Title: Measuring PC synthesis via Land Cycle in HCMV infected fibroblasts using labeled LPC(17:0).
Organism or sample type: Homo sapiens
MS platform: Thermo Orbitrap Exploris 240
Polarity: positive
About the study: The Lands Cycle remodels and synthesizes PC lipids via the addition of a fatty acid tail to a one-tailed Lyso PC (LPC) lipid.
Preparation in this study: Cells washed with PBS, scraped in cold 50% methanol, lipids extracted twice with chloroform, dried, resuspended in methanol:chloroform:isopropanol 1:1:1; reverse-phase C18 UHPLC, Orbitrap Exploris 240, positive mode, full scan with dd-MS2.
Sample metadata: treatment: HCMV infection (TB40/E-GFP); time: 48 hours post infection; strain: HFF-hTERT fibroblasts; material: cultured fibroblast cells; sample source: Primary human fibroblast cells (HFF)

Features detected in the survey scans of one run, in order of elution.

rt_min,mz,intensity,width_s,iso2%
7.73,310.3103,2.5e4,4,-
7.74,596.6088,6.1e4,4,-
7.74,607.4336,3.0e4,8,-
7.74,465.2677,2.6e4,18,-
7.75,786.6232,4.3e4,4,-
7.75,356.9092,3.0e4,3,-
7.75,417.1439,2.7e4,13,-
7.75,424.8969,2.6e4,13,-
7.75,394.1780,2.5e4,12,-
7.76,780.6354,5.4e4,6,-
7.76,279.0933,4.5e4,16,-
7.76,236.1725,4.3e4,4,-
7.76,225.0430,3.4e4,10,-
7.76,627.2348,3.3e4,23,-
7.76,430.2588,2.7e4,18,-
7.76,341.3051,2.5e4,6,-
7.77,908.2594,4.6e4,6,-
7.77,720.6503,3.6e4,9,-
7.77,439.4622,3.3e4,11,-
7.77,504.3128,3.1e4,23,-
7.77,276.1958,2.8e4,17,-
7.77,573.4402,2.8e4,14,-
7.77,390.2276,2.4e4,6,-
7.77,372.3472,2.4e4,10,-
7.78,674.5044,5.5e4,4,-
7.78,632.5252,3.7e4,7,-
7.78,594.3602,3.3e4,14,-
7.78,602.5242,3.0e4,9,-
7.78,721.4755,2.4e4,5,-
7.79,636.5563,5.9e4,8,-
7.79,659.5729,4.0e4,4,-
7.79,503.1076,3.7e4,12,-
7.79,677.4490,2.9e4,5,-
7.80,779.6324,5.5e4,12,-
7.80,415.2117,4.3e4,6,-
7.80,704.4689,3.3e4,4,-
7.80,353.2663,2.9e4,13,-
7.81,699.4938,5.3e4,8,-
7.81,516.3320,5.2e4,4,-
7.81,481.4250,5.1e4,8,-
7.81,573.4916,4.7e4,18,-
7.81,766.5818,4.2e4,8,-
7.81,579.4020,3.4e4,3,-
7.81,738.7174,3.1e4,3,-
7.81,590.5357,2.8e4,15,-
7.82,774.6009,4.8e4,18,-
7.82,579.5343,3.0e4,4,-
7.82,512.2642,3.0e4,21,-
7.82,443.1848,2.8e4,4,-
7.82,447.1560,2.4e4,8,-
7.83,214.2165,3.5e4,28,-
7.83,646.4739,2.4e4,4,-
7.84,558.4215,5.7e4,28,-
7.84,702.3996,2.5e4,3,-
7.85,503.3560,4.4e4,9,-
7.85,286.3013,4.2e4,7,-
7.85,569.5699,3.8e4,3,-
7.85,532.3633,3.2e4,6,-
7.86,377.1959,5.0e4,4,-
7.86,470.3684,3.5e4,29,-
7.86,532.4480,3.5e4,24,-
7.87,718.5323,4.0e4,4,-
7.87,225.1961,3.5e4,23,-
7.87,470.2230,3.3e4,4,-
7.88,795.4214,6.0e4,4,-
7.88,428.1759,6.0e4,6,-
7.88,359.0286,2.6e4,15,-
7.89,538.1631,4.8e4,16,-
7.89,295.1904,4.4e4,5,-
7.89,335.2793,3.7e4,48,-
7.89,908.2584,3.5e4,14,-
7.90,472.2175,5.7e4,4,-
7.90,727.4348,5.4e4,4,-
7.90,800.6187,5.0e4,14,-
7.90,789.4051,4.9e4,4,-
7.90,570.4580,4.7e4,12,-
7.90,788.6404,4.7e4,9,-
7.90,789.6440,4.4e4,8,-
7.90,210.1206,3.9e4,25,-
7.90,546.3597,3.3e4,18,-
7.90,271.2270,3.1e4,8,-
7.91,277.1798,6.3e4,18,-
7.91,806.6512,5.4e4,7,-
7.91,490.3163,4.0e4,35,-
7.91,429.2401,2.9e4,14,-
7.93,680.5218,5.8e4,2,-
7.93,642.3428,3.4e4,13,-
7.94,614.1798,5.0e4,4,-
7.95,644.5467,3.3e4,3,-
7.96,401.1840,2.4e4,13,-
7.97,415.2725,3.4e4,13,-
7.97,594.3598,3.1e4,14,-
7.97,350.8924,2.9e4,12,-
7.97,214.9175,2.7e4,5,-
7.97,563.4651,2.6e4,4,-
7.98,565.5190,2.8e4,14,-
7.98,281.0511,2.8e4,14,-
7.98,420.3448,2.4e4,14,-
7.99,1221.3460,4.7e4,4,56
7.99,749.7135,3.8e4,4,-
